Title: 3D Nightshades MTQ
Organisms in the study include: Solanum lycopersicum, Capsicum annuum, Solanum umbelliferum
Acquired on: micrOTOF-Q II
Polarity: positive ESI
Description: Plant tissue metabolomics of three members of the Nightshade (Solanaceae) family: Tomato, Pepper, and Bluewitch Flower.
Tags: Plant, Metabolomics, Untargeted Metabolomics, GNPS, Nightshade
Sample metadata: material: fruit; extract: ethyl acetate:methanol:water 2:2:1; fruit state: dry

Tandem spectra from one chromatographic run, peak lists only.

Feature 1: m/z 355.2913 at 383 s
338.281 9
337.277 33
297.280 7
264.243 13
263.239 100
246.230 10
245.229 57
161.132 9
137.132 9
135.117 15
133.101 31
123.114 14
121.101 29
119.087 18
111.082 9
109.100 33
107.086 18
105.070 15
96.089 7
95.084 78
93.068 22
91.053 18

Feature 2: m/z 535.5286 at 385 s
270.278 2
269.271 18
268.269 100
227.259 8
226.256 56
212.204 4

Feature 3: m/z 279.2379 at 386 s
279.235 13
261.220 4
149.134 4
145.102 4
137.130 6
135.118 6
133.101 7
131.088 8
123.118 17
121.103 12
119.087 6
117.069 4
110.103 3
109.101 37
107.086 11
105.070 9
97.099 3
96.089 4
95.085 100
94.074 3
93.069 14
91.053 8

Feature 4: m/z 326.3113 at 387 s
326.307 16
310.285 14
309.286 81
308.297 100
286.284 4
270.191 4
268.271 3
265.253 4
247.242 4
242.253 5
227.258 7
226.256 5
186.221 3
149.133 5
138.101 3
135.120 7
121.099 8
109.103 6
107.090 6
105.071 4
97.102 7
95.086 12

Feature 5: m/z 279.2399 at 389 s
279.236 41
261.226 14
237.188 4
223.170 5
201.179 6
187.152 7
161.136 4
159.114 6
149.131 7
147.121 5
135.122 7
133.106 13
131.086 12
123.121 12
121.106 17
109.099 59
107.084 6
105.069 10
97.099 4
95.084 100
93.069 19
91.053 11

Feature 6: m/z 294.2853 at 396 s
294.283 12
256.267 14
254.272 5
253.274 14
252.271 100
235.244 2
212.211 2
210.225 2
196.211 6
184.197 4
182.197 4
156.177 4
140.142 4
128.143 3
114.098 5
111.111 5
109.103 8
95.084 29

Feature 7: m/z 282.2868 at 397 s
241.275 17
240.270 100
226.220 2

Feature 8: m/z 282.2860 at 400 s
282.285 14
242.281 3
241.274 17
240.270 100
226.255 4
212.198 3
198.220 3
182.113 2
172.171 2
170.186 2
114.129 3
111.117 2
97.102 4

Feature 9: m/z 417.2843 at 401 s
235.150 35
221.133 29
209.136 34
207.118 31
195.118 39
183.114 40
173.107 36
161.101 36
159.118 35
157.103 63
149.101 27
147.115 42
145.101 49
143.086 52
135.082 56
133.103 34
131.087 54
121.064 41
119.087 72
109.065 100
107.083 36
105.069 48

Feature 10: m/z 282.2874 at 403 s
241.275 16
240.271 100
184.206 2
97.101 4

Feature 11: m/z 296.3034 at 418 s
255.290 18
254.287 100
240.238 2
212.239 4
198.223 5
184.207 2

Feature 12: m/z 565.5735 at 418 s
297.302 6
296.299 32
271.285 15
270.283 100
255.290 4
254.287 20

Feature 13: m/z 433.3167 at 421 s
209.135 34
195.119 33
194.111 34
185.137 28
184.124 28
171.122 30
169.100 49
159.116 48
157.103 48
156.093 34
147.112 33
145.101 100
143.086 69
134.104 27
133.100 85
131.085 71
129.072 28
121.102 67
119.086 98
107.084 71
105.071 86
91.056 37

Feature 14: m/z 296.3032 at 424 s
255.290 15
254.286 100
212.234 3
198.222 2
156.177 2
142.161 2
97.101 3

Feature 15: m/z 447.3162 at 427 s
445.324 19
333.283 17
330.290 12
323.192 13
292.193 12
277.222 13
235.201 18
231.200 11
221.191 23
220.103 15
219.099 100
218.205 15
204.178 17
201.161 11
175.145 17
165.093 24
147.073 13
120.088 14
116.073 19
109.100 12
108.091 14
96.085 15

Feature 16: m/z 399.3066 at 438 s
284.295 67
139.085 5
117.071 11
116.071 100
114.094 11

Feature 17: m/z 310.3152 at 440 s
271.284 13
270.281 100
269.301 4
268.302 27
229.235 3
228.244 4
212.243 3

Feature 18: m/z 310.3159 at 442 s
271.277 7
270.283 30
269.306 18
269.137 2
268.302 100
226.250 3
214.215 3
212.241 3
198.223 3
142.164 3
121.110 3
107.087 3
97.062 3

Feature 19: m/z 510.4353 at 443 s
510.429 100
508.414 20
282.171 1
261.151 1
220.139 1
213.159 1
207.119 1
206.122 4
195.125 1
194.119 3

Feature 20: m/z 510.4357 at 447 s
510.428 100
508.413 42
507.378 1
354.246 1
319.265 1
283.177 1
282.167 3
206.122 4
194.118 6
180.108 1
121.103 1

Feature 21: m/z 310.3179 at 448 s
271.282 2
270.281 10
269.304 24
268.301 100
254.246 5
226.250 6
212.238 8
198.220 3
184.213 2
97.101 3

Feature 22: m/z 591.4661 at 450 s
589.404 100
588.447 66
417.261 32
383.269 28
321.235 28
300.236 32
295.231 28
253.207 32
199.148 51
195.117 31
183.112 29
171.118 33
169.102 34
150.137 32
149.099 36
146.098 39
145.105 55
133.097 40
120.080 31
119.085 39
107.082 33
95.083 31

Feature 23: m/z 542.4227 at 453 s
542.418 5
339.197 8
316.220 2
315.215 22
314.214 100
298.309 6
284.163 3
271.288 3
270.281 9
201.171 2
199.149 6
194.116 3
178.086 3
173.133 8
171.122 2
168.103 4
157.102 2
154.086 2
131.087 4
128.070 3

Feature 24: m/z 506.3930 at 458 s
310.252 3
279.180 15
278.176 100
222.115 11
194.117 4
168.067 7
140.075 2

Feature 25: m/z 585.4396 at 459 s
223.150 31
211.149 39
209.133 39
197.135 41
185.133 32
183.116 23
173.132 33
171.119 26
159.117 58
157.102 51
147.116 31
145.102 83
143.086 41
135.115 24
133.101 86
131.086 48
121.101 46
119.086 100
109.100 30
107.085 38
105.069 46
93.069 22

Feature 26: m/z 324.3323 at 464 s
324.331 48
284.299 28
283.322 27
282.319 100
270.278 11
256.269 18
240.266 10
226.249 10
147.109 12
116.108 24

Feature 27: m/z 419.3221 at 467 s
229.181 5
220.141 17
219.141 100
205.153 6
201.130 23
189.092 6
183.112 11
177.121 8
163.068 8
161.099 28
159.118 17
145.095 10
143.095 5
133.103 17
131.083 6
119.086 8
109.060 6
106.069 10
105.071 5

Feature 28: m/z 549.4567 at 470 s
547.452 11
514.434 19
513.431 54
496.422 23
495.424 44
270.279 15
262.233 16
261.223 100
253.219 17
243.214 15
217.197 16
145.100 25
133.101 15
131.086 37
123.115 17
121.101 21
119.085 24
109.101 30
107.087 23
95.084 46
93.070 17
91.053 19

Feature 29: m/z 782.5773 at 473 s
474.322 3
473.318 10
418.258 7
417.255 37
413.262 3
393.298 3
362.199 13
361.194 78
312.328 5
306.136 3
305.134 19
249.070 7
185.078 9
184.076 100
125.000 13

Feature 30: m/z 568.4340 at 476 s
477.369 43
476.366 100
223.149 51
211.150 37
209.134 82
207.118 36
197.134 58
195.120 49
185.134 40
183.117 41
173.133 45
171.118 47
159.117 42
157.102 70
145.103 70
143.086 43
133.102 61
131.086 47
121.101 41
119.086 83
107.086 34
105.070 47

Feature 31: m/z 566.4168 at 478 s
263.182 40
249.167 39
237.166 40
223.151 59
221.135 47
211.150 56
209.134 77
197.135 69
195.118 51
185.135 37
183.119 40
173.133 38
171.118 44
159.118 76
157.102 82
156.095 38
145.102 80
143.086 53
133.101 70
131.087 58
119.086 100
105.070 80

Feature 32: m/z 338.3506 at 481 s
322.320 24
321.316 100
320.335 21
304.311 23
303.307 89
296.331 63
282.283 17
149.132 21
139.114 16
135.118 39
128.109 15
125.099 19
123.117 15
121.102 63
114.094 23
111.087 27
109.101 33
107.085 56
100.075 31
97.097 51
95.084 59
93.069 60

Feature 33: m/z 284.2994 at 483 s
240.266 100
181.096 39
155.089 35

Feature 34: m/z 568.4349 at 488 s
477.370 39
476.362 100
251.180 41
223.153 60
211.149 68
209.133 68
199.150 44
197.133 49
195.119 42
181.103 40
171.123 51
159.117 76
157.102 62
147.118 38
145.104 62
143.088 59
133.099 84
131.086 57
121.097 48
119.087 71
107.085 44
105.071 53

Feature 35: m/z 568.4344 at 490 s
477.364 39
476.366 97
314.213 38
283.209 44
225.166 38
223.150 48
221.135 39
211.149 54
209.133 64
207.118 41
197.134 57
195.121 36
183.118 41
173.132 35
159.117 59
157.102 50
145.102 73
143.086 37
133.101 57
131.086 42
119.086 100
95.083 38

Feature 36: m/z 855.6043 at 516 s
855.608 100
769.494 1
431.284 1
313.168 1
306.256 3
305.253 5
291.231 1
271.155 1
254.156 1
159.114 1
107.091 1

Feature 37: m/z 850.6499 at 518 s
848.584 6
847.749 6
847.558 13
847.150 8
707.797 8
594.376 6
593.382 32
319.277 5
307.269 6
306.253 20
305.253 100
247.210 11
166.105 9
146.092 9

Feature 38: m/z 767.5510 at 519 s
767.554 100
765.547 1
764.584 2
682.452 1
681.447 1
489.328 1
431.286 1
329.233 1
307.250 1
306.254 1
305.252 1

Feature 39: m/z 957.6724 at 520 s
957.675 100
953.627 1
952.582 1
679.445 1
306.257 5
305.254 6
271.293 1

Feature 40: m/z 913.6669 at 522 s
910.624 59
306.255 100

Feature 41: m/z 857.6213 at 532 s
857.622 100
771.513 2
754.062 2
577.386 2
308.271 7
307.270 7
305.249 4
304.270 2
289.271 1
255.240 4
220.149 1
185.078 2
155.071 2
109.098 2

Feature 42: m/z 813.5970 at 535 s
813.596 100
809.956 8
308.274 5
307.267 7
124.091 12
101.069 12

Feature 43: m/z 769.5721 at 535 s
769.573 100
397.263 4

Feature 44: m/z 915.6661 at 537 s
915.665 100
635.439 1
308.270 2
307.268 3
306.251 1
305.253 2

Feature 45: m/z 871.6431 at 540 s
871.639 100
869.952 1
868.084 1
867.646 1
856.710 1
834.632 1
788.653 1
721.785 1
593.415 1
592.418 1
527.031 1
308.273 2
307.266 1
306.251 1
305.252 2
285.276 1

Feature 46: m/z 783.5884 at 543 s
783.582 100
780.564 2
779.557 2
778.569 1
691.891 1
662.202 1
497.344 1
396.393 1
395.378 1
367.281 1
184.078 2
109.103 1

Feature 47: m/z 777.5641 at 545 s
777.553 100
774.621 6
575.500 6
522.317 7
521.314 43
498.311 7
497.313 29
493.282 5
351.141 6
337.268 8
314.296 7
307.252 6
305.257 6
262.133 6
236.171 5

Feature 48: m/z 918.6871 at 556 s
918.678 100
637.433 3
309.277 2
308.264 1
307.270 1

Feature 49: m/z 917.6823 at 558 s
917.672 100
914.638 3
310.296 2
309.283 4
308.260 6
307.265 4

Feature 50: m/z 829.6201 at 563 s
829.617 100
549.387 1
307.278 1
165.117 3
124.089 5

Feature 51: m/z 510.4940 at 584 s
286.278 9
283.290 7
282.282 17
269.268 24
268.271 100
243.235 8
240.274 17
227.259 20
226.256 43
212.201 5
170.183 6

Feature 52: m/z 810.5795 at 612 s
795.530 5
728.990 3
612.632 6
601.637 5
576.492 7
575.498 26
554.849 6
554.383 8
517.329 3
467.972 7
467.303 4
393.226 5
313.263 5
125.081 8
124.087 100
123.088 8
102.063 5
101.073 7

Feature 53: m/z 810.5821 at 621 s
808.600 9
807.589 7
786.554 5
729.009 10
679.531 5
641.439 8
576.509 4
575.512 20
532.025 8
531.697 7
508.813 6
503.355 6
431.330 6
291.214 5
197.786 8
125.089 21
124.089 100
123.095 14
111.072 6
97.072 5

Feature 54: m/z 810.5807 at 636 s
808.563 7
757.588 7
737.484 5
699.490 7
680.488 4
670.456 4
647.420 5
623.423 4
612.435 5
576.521 8
575.504 20
572.058 5
571.067 5
554.861 4
377.910 6
377.241 10
371.912 5
146.098 6
125.093 8
124.088 100
123.093 8
101.072 13

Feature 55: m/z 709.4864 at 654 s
709.489 26
643.561 4
615.498 12
599.493 9
598.498 42
597.493 100
577.511 13
576.506 57
575.508 89
557.160 5
454.255 10
453.247 14
447.249 15
430.236 4
429.240 22
263.244 14
161.135 4
134.985 27
123.120 3
